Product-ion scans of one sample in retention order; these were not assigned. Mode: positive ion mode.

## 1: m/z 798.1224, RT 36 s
HIGH, above 50% of base peak: 160.0760 177.1023 | MID, 10-50%: 178.1059 | LOW, below 10%: 132.0440 132.0806 142.0648 148.0749 159.0897 161.0796 179.1064 622.0243

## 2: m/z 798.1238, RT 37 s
HIGH, above 50% of base peak: 160.0760 177.1028 | MID, 10-50%: 159.0919 161.0792 178.1051 | LOW, below 10%: 132.0444 142.0638 148.0760 179.1086 622.0272

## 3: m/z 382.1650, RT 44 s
HIGH, above 50% of base peak: 184.0282 202.0390 | MID, 10-50%: 156.0341 220.0492 283.0957 | LOW, below 10%: 84.9602 102.9709 138.0233 157.0337 174.0454 185.0311 186.0302 192.0530 203.0426 204.0444 206.0300 221.0542 237.0915 255.1010 284.1019 301.1057

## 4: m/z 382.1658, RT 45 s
HIGH, above 50% of base peak: 184.0282 202.0393 | MID, 10-50%: 220.0490 283.0932 | LOW, below 10%: 84.9584 138.0238 156.0348 174.0428 185.0326 192.0541 203.0443 204.0330 221.0504 255.1014 284.1021 301.1056

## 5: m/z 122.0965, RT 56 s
HIGH, above 50% of base peak: 77.0388 103.0543 105.0701 | MID, 10-50%: 79.0547 95.0490 104.0583 105.0454 106.0732 | LOW, below 10%: 78.0430 80.0574 96.0536 102.0459 106.0488

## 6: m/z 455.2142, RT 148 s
HIGH, above 50% of base peak: 195.0759 223.0714 | MID, 10-50%: 116.0707 196.0824 224.0735 | LOW, below 10%: 117.0740 120.0465 122.0613 141.0641 161.0699 166.0478 167.0805 179.0822 197.0845 213.0848 225.0764 232.1443 260.1385 276.1317 294.1456 295.1460 322.1389

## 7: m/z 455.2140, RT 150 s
HIGH, above 50% of base peak: 195.0769 223.0715 | MID, 10-50%: 116.0712 224.0750 | LOW, below 10%: 120.0440 121.0773 122.0596 133.0762 161.0706 166.0501 167.0836 179.0812 187.1111 196.0794 213.0868 215.1433 225.0734 260.1444 276.1287 294.1456 322.1395 323.1411

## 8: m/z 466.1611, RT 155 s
HIGH, above 50% of base peak: 466.1600 | MID, 10-50%: 127.0868 169.0963 257.1984 306.1303 355.1303 | LOW, below 10%: 72.0820 170.1043 198.1579 201.0691 240.1728 244.1889 289.1645 296.1797 305.1274 322.1477 323.1581 338.1061 368.2357 424.1547 448.1546 449.1428

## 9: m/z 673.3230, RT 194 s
HIGH, above 50% of base peak: 136.0764 | MID, 10-50%: 223.1094 295.1622 | LOW, below 10%: 84.0819 86.0953 91.0554 129.1010 132.1020 137.0819 170.0916 216.1017 251.1061 364.1807 382.1934 427.1583 430.7113 444.1863 508.2296 520.2147 526.2504 539.2559 664.3054

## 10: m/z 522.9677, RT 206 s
HIGH, above 50% of base peak: 84.0444 86.0967 129.1025 147.1126 169.0972 185.1654 229.1177 328.1800 | MID, 10-50%: 70.0646 101.0707 172.1192 177.1137 186.1226 187.0713 214.1176 245.1330 265.1489 270.1787 285.1559 307.1380 399.2313 456.3225

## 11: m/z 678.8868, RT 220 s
HIGH, above 50% of base peak: 158.0926 186.0874 285.1556 | MID, 10-50%: 141.0681 175.1186 183.1501 211.1438 226.1185 268.1327 374.2054 536.8065 537.3132 537.8130 | LOW, below 10%: 70.0658 72.0819 120.0820 159.0941 212.1059 257.1595 286.1642 313.1546 412.2191

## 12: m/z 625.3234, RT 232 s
HIGH, above 50% of base peak: 622.0289 | MID, 10-50%: 540.0071 623.0311 | LOW, below 10%: 181.0489 289.9441 331.9548 343.1656 393.9710 413.9768 415.9756 455.9874 475.9927 477.9900 541.0096 558.0201

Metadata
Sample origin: Acinonyx jubatus
MS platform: maXis
Study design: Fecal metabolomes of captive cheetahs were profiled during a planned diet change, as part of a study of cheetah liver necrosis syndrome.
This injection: extract: 50% methanol; material: feces; method: C18 UHPLC, maXis Q-TOF, positive mode; treatment: diet transition phase 2
Project: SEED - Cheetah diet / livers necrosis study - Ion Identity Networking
